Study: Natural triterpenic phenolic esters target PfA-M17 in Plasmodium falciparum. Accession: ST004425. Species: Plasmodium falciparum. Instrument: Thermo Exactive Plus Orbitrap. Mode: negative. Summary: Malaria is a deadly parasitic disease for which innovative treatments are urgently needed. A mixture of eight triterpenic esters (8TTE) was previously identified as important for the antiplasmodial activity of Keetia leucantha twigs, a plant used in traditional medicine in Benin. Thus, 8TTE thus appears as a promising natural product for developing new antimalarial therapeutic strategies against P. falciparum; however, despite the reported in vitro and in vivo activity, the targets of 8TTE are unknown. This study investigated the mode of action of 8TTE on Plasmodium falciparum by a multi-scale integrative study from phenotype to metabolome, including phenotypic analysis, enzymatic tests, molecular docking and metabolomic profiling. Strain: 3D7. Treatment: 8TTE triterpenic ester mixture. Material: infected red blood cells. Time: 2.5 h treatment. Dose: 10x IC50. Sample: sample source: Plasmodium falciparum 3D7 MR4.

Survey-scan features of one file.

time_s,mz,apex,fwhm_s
1174,280.227,5.9e5,4
1174,281.186,4.6e5,8
1174,497.357,4.4e5,16
1174,291.206,4.4e5,8
1174,543.330,4.3e5,3
1174,354.245,4.1e5,12
1174,286.237,4.0e5,10
1175,427.352,1.7e6,9
1175,392.243,1.1e6,7
1175,452.336,6.0e5,3
1175,294.217,5.8e5,6
1175,267.206,4.4e5,4
1175,424.352,4.1e5,3
1175,341.195,1.8e6,7
1175,389.243,1.6e6,6
1175,373.221,1.5e6,4
1175,400.232,1.5e6,6
1175,306.183,1.2e6,6
1175,352.211,9.2e5,30
1175,575.404,8.2e5,6
1175,431.310,8.1e5,17
1175,334.178,8.1e5,10
1175,331.222,8.0e5,6
1175,507.341,7.9e5,6
1175,281.175,6.9e5,6
1175,542.476,6.2e5,6
1175,271.201,6.0e5,5
1175,293.222,5.0e5,8
1175,510.377,5.0e5,2
1175,308.180,4.3e5,4
1175,440.336,4.3e5,6
1175,426.321,4.1e5,9
1175,591.399,4.1e5,3
1176,316.167,2.7e6,4
1176,589.419,2.5e6,3
1176,593.414,2.3e6,4
1176,384.237,1.8e6,7
1176,336.217,1.5e6,17
1176,594.446,1.3e6,5
1176,403.258,1.3e6,8
1176,357.190,1.2e6,5
1176,579.399,1.0e6,5
1176,364.211,7.6e5,11
1176,537.388,7.1e5,5
1176,436.305,6.7e5,4
1176,566.423,6.4e5,4
1176,464.299,6.3e5,4
1176,662.472,6.2e5,5
1176,523.373,6.2e5,4
1176,438.284,5.9e5,13
1176,629.450,5.8e5,2
1176,567.399,5.7e5,7
1176,407.266,5.0e5,10
1176,333.217,4.9e5,25
1176,466.363,4.8e5,7
1176,412.232,4.7e5,2
1176,387.256,4.7e5,17
1176,317.243,4.4e5,3
1176,426.284,3.9e5,3
1176,509.393,3.9e5,7
1176,577.419,2.6e6,4
1176,521.357,2.4e6,4
1176,563.404,1.7e6,4
1176,285.124,1.1e6,4
1176,355.225,8.8e5,3
1176,276.196,7.6e5,6
1176,680.482,3.8e5,4
1176,495.378,3.8e5,12
1177,509.357,2.0e6,5
1177,581.414,1.9e6,4
1177,424.305,1.2e6,4
1177,551.404,1.1e6,7
1177,304.167,9.4e5,8
1177,412.316,6.6e5,5
1177,567.471,5.9e5,3
1177,645.445,5.0e5,2
1177,495.342,4.7e5,7
1178,607.503,4.0e6,6
1178,386.253,1.9e6,18
1178,405.250,1.5e6,6
1178,387.248,5.6e5,15
1178,408.307,4.8e5,8
1178,595.503,3.5e6,5
1178,626.544,2.8e6,7
1178,597.519,2.3e6,8
1178,338.232,2.2e6,19
1178,350.279,9.2e5,5
1178,662.581,8.9e5,4
1178,446.346,5.5e5,2
1178,635.533,5.1e5,3
1178,668.482,4.4e5,3
1179,499.373,3.0e6,5
1179,501.389,2.6e6,4
1179,432.329,1.6e6,8
1179,611.534,1.2e6,6
1179,276.159,1.1e6,6
1179,664.560,9.8e5,5
1179,568.430,9.7e5,4
1179,666.612,9.3e5,10
1179,431.332,8.8e5,6
